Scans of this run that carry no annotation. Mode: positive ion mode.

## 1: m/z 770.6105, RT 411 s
strong (>30%): 629.5394 752.6031 770.6011
medium (5-30%): 184.0727 262.2526 572.5391 590.5486 761.5875 762.5914
weak (<5%): 560.5400 574.5555 608.5600 627.5355 628.5407 760.5821 763.5964

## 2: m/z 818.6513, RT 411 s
strong (>30%): 760.5850
medium (5-30%): 184.0727
weak (<5%): 677.5486

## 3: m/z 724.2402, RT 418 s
strong (>30%): 361.2756 364.2647 583.4993
medium (5-30%): 264.2642 266.2825 335.2525 337.2686 339.2918 386.2644 484.2893 577.5099 583.5287
weak (<5%): 123.1173 269.2263 390.2789 577.5316 706.5121

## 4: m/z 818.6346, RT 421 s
strong (>30%): 633.5809 677.5507 760.5844
medium (5-30%): 184.0730

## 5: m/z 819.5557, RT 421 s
strong (>30%): 634.5850 678.5546 761.5867
medium (5-30%): 184.0732 633.5807 677.5468 760.5837

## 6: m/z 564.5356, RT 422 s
strong (>30%): 262.2528 546.5179
medium (5-30%): 264.2708 280.2645 528.5136 564.5328
weak (<5%): 250.2545 544.7924

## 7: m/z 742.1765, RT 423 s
strong (>30%): 562.5599 724.6054
medium (5-30%): 184.0709 264.2700 544.5363 550.5515 580.5784 601.5077 627.5238 627.5560
weak (<5%): 269.2236 278.2814 601.5331 725.5131

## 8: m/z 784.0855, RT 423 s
strong (>30%): 184.0722 766.6130
medium (5-30%): 185.0741 262.2472 586.5553 600.5005 604.5710 723.4987 724.4927 760.5874 765.6199 766.6415
weak (<5%): 264.2657 599.5042 628.5319 641.5933 642.5410

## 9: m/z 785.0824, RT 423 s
strong (>30%): 184.0723 766.6175
medium (5-30%): 185.0786 262.2547 502.3297 574.5632 586.5547 601.5047 604.5618 622.5888 750.4955 760.5989 761.5874 767.6163 767.6607 782.5619 783.5627
weak (<5%): 782.5992

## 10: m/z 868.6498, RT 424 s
strong (>30%): 683.5965 810.6006
medium (5-30%): 184.0735

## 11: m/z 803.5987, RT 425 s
strong (>30%): 390.2776 391.2784 413.3022 414.3069 662.5567
medium (5-30%): 184.0724 387.2916 388.2635 415.3240 416.3224 536.3105 537.3151 603.5390 604.5284 622.6015 623.6223 661.5840 785.5772

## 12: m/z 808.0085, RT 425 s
strong (>30%): 627.5889 789.6428
medium (5-30%): 262.2513 263.2550 609.5769 626.5824 645.6013

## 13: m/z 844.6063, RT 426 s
strong (>30%): 659.5960 786.6012 844.6118
medium (5-30%): 184.0724

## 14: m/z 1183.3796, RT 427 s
strong (>30%): 1120.3575 1183.3839
medium (5-30%): 289.1507 937.1038 993.6479 1050.1940 1087.3339 1120.6985 1123.7266 1173.2640 1177.7188
weak (<5%): 614.3292 831.0328 887.5765 1014.5588 1087.6626 1139.3578 1173.7592

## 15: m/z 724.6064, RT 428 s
strong (>30%): 724.6071
medium (5-30%): 264.2668 544.5394 681.4868
weak (<5%): 164.0065 250.2492 252.2662 278.2872 282.2721 361.2733 364.2654 441.2332 444.3330 546.5555 561.5283 562.5320 562.5825 583.5088

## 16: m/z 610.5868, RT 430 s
strong (>30%): 575.4940 592.5673 610.5803
medium (5-30%): 59.0630 264.2675 311.2581 312.2616 313.2649 337.2733 338.2767 339.2803 574.5565 593.5034
weak (<5%): 252.2682 282.2817 283.2632 534.5196 574.4896

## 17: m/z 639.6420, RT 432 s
strong (>30%): 639.6371
medium (5-30%): 88.1128 264.2697 340.2977 510.1913 534.5087 534.5330 552.5457 604.5386 621.5856 622.3000 622.3262
weak (<5%): 243.1069 510.2917 566.2296 621.5294 621.6156

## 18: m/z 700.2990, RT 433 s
strong (>30%): 311.2646 388.2681 390.2737 392.2915 434.2587 559.4907 682.4935
medium (5-30%): 309.2397 311.2540 313.2637 313.2778 339.2849 362.2443 364.2570

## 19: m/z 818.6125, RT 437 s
strong (>30%): 633.5778 760.5840 818.6038
medium (5-30%): 184.0721

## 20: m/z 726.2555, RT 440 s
strong (>30%): 337.2695 339.2919 388.2595
medium (5-30%): 308.2820 390.2727 462.2900 462.3219 585.5219 708.5335
weak (<5%): 390.2986 392.2837

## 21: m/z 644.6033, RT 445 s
strong (>30%): 644.5974
medium (5-30%): 262.2527 264.2686 614.5802 626.6000
weak (<5%): 135.1184 247.2441 250.2442 250.2559 252.2556 252.2713 264.2993 282.2789 598.5813 614.5591 624.5906 626.5649

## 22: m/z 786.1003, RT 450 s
strong (>30%): 184.0729 768.6323
medium (5-30%): 588.5715 606.5842 767.6447
weak (<5%): 124.9996 264.2680 605.6046

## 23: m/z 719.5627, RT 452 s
strong (>30%): 719.5678
medium (5-30%): 339.2888 340.2932 341.2950 342.2981 379.2778 380.2837 578.5379
weak (<5%): 184.0730 325.2713 326.2708 378.2743 381.2888 576.5422 577.5532 604.5339 604.5704 701.5466

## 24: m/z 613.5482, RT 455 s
strong (>30%): 578.5095 613.5476
medium (5-30%): 312.2620 313.2654 314.2741 315.2783 338.2777 339.2828 340.2905 341.2956 342.2991 576.4995 577.5078 596.5255
weak (<5%): 311.2557 316.2790

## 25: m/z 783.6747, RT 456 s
strong (>30%): 603.5896 765.6424
medium (5-30%): 262.2514 263.2546 585.5770 602.5850 621.6003
weak (<5%): 184.0724 724.5605

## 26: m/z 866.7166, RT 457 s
strong (>30%): 184.0720 681.5807 790.6541
medium (5-30%): 185.0744 262.0480 628.6033 779.5687 784.5613 784.6013 807.5868 808.6556

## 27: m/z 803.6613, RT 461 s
strong (>30%): 606.5515 641.6251 785.6553 803.6507
medium (5-30%): 184.0726 339.2883 340.2906 341.3024 342.3067 605.5457 605.5936 622.6071 623.6123 624.5604 640.6187
weak (<5%): 604.5972 621.5977 760.5383

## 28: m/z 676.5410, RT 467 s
strong (>30%): 676.5446
medium (5-30%): 377.2697 379.2816 381.2970 405.3041 571.4645 599.4981 659.5040 659.5283
weak (<5%): 243.2185 261.2178 263.2386 311.2502 317.2476 407.3122 616.1602 616.1892 641.5095

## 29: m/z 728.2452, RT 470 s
strong (>30%): 339.2877 390.2746 587.5399
medium (5-30%): 462.2980
weak (<5%): 292.2993 710.5577

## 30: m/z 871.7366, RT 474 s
strong (>30%): 813.6834 871.7371
medium (5-30%): 184.0729 766.6556 795.6790
weak (<5%): 686.6140 784.6611

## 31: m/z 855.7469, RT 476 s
strong (>30%): 630.6188 792.6700 810.6741
medium (5-30%): 184.0725 264.2658 612.6047 793.6849 837.6780
weak (<5%): 648.6219 712.6285

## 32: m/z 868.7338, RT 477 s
strong (>30%): 868.7316
medium (5-30%): 630.6168 792.6692 810.6775
weak (<5%): 59.0632 264.2680 612.6009 648.6304 865.9573

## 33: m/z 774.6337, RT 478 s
strong (>30%): 633.5789 774.6251
medium (5-30%): 184.0730

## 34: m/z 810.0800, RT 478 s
strong (>30%): 630.6158 792.6688
medium (5-30%): 264.2683 612.6041 648.6300 750.5727
weak (<5%): 626.5862

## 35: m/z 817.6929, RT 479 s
strong (>30%): 184.0728 799.6729
medium (5-30%): 185.0760 186.0769 617.6042 618.6086 619.6052 636.6211 637.6212 655.6393
weak (<5%): 265.2734 635.6093

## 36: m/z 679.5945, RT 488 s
strong (>30%): 381.2994 382.3026 407.3163 408.3188 574.4910
medium (5-30%): 59.0628 379.2839 380.2867 573.4871 602.5170 662.5396
weak (<5%): 263.2352 264.2403 601.5202 644.5326

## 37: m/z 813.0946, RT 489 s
strong (>30%): 632.6322 650.6426
medium (5-30%): 184.0738 651.6503 794.6758
weak (<5%): 284.2942 614.6174 633.6397

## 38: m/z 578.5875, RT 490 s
strong (>30%): 578.5804
medium (5-30%): 266.2830 312.3272 560.5755
weak (<5%): 284.2913 284.3098

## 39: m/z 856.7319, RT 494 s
strong (>30%): 838.7024 856.7220
medium (5-30%): 658.6388 659.6006 676.6530 780.6677
weak (<5%): 264.2678 265.2716 339.2892 395.3523 618.6138 657.6409 675.6482 677.6069 694.6627 798.6790

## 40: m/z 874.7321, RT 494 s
strong (>30%): 689.6442 816.6473
medium (5-30%): 184.0735 811.6866

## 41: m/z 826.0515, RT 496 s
strong (>30%): 645.6342 807.6893
medium (5-30%): 262.2526 263.2561 627.6266 644.6331 663.6461
weak (<5%): 766.6004

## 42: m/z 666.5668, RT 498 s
strong (>30%): 648.6272 666.5695
medium (5-30%): 264.2671 311.2942 369.3002 393.2993 395.3143 407.3167 421.3282 547.4693 561.4874 575.5002 618.6147 630.6115 631.5532 649.5624
weak (<5%): 252.2649 367.2863

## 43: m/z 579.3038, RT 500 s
strong (>30%): 301.1409

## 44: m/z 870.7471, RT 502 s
strong (>30%): 794.6859 870.7431
medium (5-30%): 632.6330 812.6985
weak (<5%): 59.0633 184.0730 264.2682 614.6228 650.6428 867.9669

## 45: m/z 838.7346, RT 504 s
strong (>30%): 658.6486 820.7009
medium (5-30%): 264.2692 640.6379 655.6183 676.6568 779.6102

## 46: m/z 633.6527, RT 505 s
strong (>30%): 264.2684 265.2717 615.6241
medium (5-30%): 252.2698 253.2712 282.2787 283.2822 603.6284
weak (<5%): 369.3921 631.6219

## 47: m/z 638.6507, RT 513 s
strong (>30%): 339.2877 603.5313 638.6487
medium (5-30%): 59.0623 311.2969 337.2732 341.3003 565.2451 621.3091 621.5352
weak (<5%): 509.1873 620.5989 620.6210

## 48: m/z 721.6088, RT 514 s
strong (>30%): 721.6075
medium (5-30%): 59.0630
weak (<5%): 606.5494 719.3019

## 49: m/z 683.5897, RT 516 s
strong (>30%): 683.5928
medium (5-30%): 384.3184 385.3167 408.3143 409.3123 409.3306 410.3229 577.4948 578.5081 665.6682
weak (<5%): 264.2384 383.3400 386.3414 407.3153 576.5065 577.5139 578.5478 666.4600

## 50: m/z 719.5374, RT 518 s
strong (>30%): 282.2786 339.2865 340.2893 578.5210 604.5390 719.5366
medium (5-30%): 184.0749 283.2870 309.2819 314.2783 397.3362 398.3307 422.3293 548.4774 600.5146 602.5141 701.5233 702.5747

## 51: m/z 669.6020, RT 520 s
strong (>30%): 369.3002 370.3007 395.3147 396.3173 397.3336 398.3338 550.4922 564.5073 578.5192
medium (5-30%): 383.3188 384.3209 409.3240 410.3329 423.3510 424.3586 549.4835 634.5839 651.6426

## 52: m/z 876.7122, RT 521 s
strong (>30%): 818.6617 876.6996
medium (5-30%): 603.4567 605.4764 691.6469
weak (<5%): 184.0735 293.2115 549.4865 577.5178 603.5219 631.4910 689.6484 690.6434 859.6946

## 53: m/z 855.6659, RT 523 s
strong (>30%): 844.6776 855.6778
medium (5-30%): 184.0727 714.6446 807.5795 845.6784
weak (<5%): 683.5958

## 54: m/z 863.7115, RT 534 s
strong (>30%): 574.4893 828.7142
medium (5-30%): 546.4572 547.4666 548.4755 550.4855 572.4775 573.4885 575.4998 576.5130 602.5256 810.6968 846.7245
weak (<5%): 545.4464 571.4708 592.5012 600.5060 804.6310

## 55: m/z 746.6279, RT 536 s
strong (>30%): 184.0727 310.3102 339.2879 423.3495 447.3530 573.4874 605.5509 627.5361
medium (5-30%): 309.2996 311.2561 341.2965 421.3338 449.3611 575.5032 631.5726 711.5800 728.5700 729.6021

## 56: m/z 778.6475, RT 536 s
strong (>30%): 547.4671 575.5028
medium (5-30%): 88.1121 389.3004 473.3296 521.4526 549.4830 577.5201 605.5508 743.6209 761.6368
weak (<5%): 221.0545 507.4095 519.4299 761.5983

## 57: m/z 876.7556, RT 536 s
strong (>30%): 547.4763 573.4928 575.5032 577.4480 577.5179 579.4680 603.5369 605.4758 690.6477 691.6521 818.6674 841.7273
medium (5-30%): 601.5176 603.4864 689.6557 859.6978 859.7324 870.6971

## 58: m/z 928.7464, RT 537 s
strong (>30%): 870.6951 928.7565
medium (5-30%): 184.0723 868.6099
weak (<5%): 629.4791 893.7234

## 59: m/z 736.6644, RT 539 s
strong (>30%): 436.3477 437.3560 438.3660 439.3672 602.5202 603.5216
medium (5-30%): 435.3466 464.3782 465.3859 574.4850 575.4927 601.5124 701.5818 719.6071
weak (<5%): 264.2422 463.3753 549.4789 734.2866

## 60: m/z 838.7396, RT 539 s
strong (>30%): 547.4660 549.4885 779.6106 803.7089 821.7203
medium (5-30%): 521.4582 523.4698 550.4951 551.4974 565.4859 567.4904 575.5048 577.5201 593.5135 655.5521 655.6235
weak (<5%): 576.5114 820.6901

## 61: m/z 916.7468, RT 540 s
strong (>30%): 858.6942 916.7515
medium (5-30%): 184.0730 881.7471

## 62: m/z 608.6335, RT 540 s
strong (>30%): 608.6294
medium (5-30%): 268.2992 340.3582 590.6164
weak (<5%): 184.0787 240.2621 240.2736 286.3027 286.3140 573.4824 591.3416 591.5569 591.5816 591.6087

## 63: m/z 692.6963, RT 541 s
strong (>30%): 577.5134 692.6999
medium (5-30%): 59.0636 301.1371 413.2580 414.2714
weak (<5%): 184.0717 302.1438 413.2811 675.4860 675.6210

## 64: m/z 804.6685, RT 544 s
strong (>30%): 804.6754
medium (5-30%): 184.0733 547.4673 573.4850 575.5034 601.5158 689.6424
weak (<5%): 88.1115 413.2664 414.2626 531.4051 545.4567 549.4844 550.4939 663.6042 746.6161 787.6430 787.6714

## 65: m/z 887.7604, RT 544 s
strong (>30%): 574.4883 589.4821 590.4849 616.4980 690.6457 708.6559 870.7205
medium (5-30%): 339.2879 340.2924 425.3965 426.4014 573.4861 588.4732 600.5066 602.5237 615.4974 689.6441 880.6777

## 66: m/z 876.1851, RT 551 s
strong (>30%): 184.0731 185.0753
medium (5-30%): 186.0776 690.6482 872.7164 873.7137
weak (<5%): 691.6465

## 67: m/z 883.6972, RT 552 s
strong (>30%): 872.7108 883.7023
medium (5-30%): 184.0732 711.6231 835.6161
weak (<5%): 873.7134

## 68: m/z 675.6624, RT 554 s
strong (>30%): 640.6281
medium (5-30%): 360.3524 675.6664
weak (<5%): 658.6390

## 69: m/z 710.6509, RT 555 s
strong (>30%): 411.3467 437.3621 577.5187
medium (5-30%): 409.3308 605.5499
weak (<5%): 265.2519 439.3753 549.4855 693.6015

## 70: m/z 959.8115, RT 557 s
strong (>30%): 872.7098 959.8163
medium (5-30%): 680.6161 681.6238
weak (<5%): 184.0729 301.1394 660.5271

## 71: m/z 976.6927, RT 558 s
strong (>30%): 894.6932 976.6923
medium (5-30%): 835.6162
weak (<5%): 711.6205

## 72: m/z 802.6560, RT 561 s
strong (>30%): 802.6619
medium (5-30%): 505.3961 529.3856 575.5001 661.6107 687.6286 785.6287
weak (<5%): 151.1109 184.0731 503.3743 504.4209 549.4854 577.5183 600.5035 601.5129 767.6013 767.6252

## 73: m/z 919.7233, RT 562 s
strong (>30%): 602.5205 604.5364 620.5333 884.7767 902.7882
medium (5-30%): 339.2893 340.2912 601.5178 603.5333 619.5278

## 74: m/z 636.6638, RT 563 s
strong (>30%): 636.6638
medium (5-30%): 268.3018 368.3912 618.6520
weak (<5%): 286.3112 337.2682 339.2879 601.5129 619.5210 619.6428

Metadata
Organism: Mus musculus
Time: 24 weeks of age
Treatment: high-fat diet
Material: sciatic nerve
Strain: C57BL/6
Study: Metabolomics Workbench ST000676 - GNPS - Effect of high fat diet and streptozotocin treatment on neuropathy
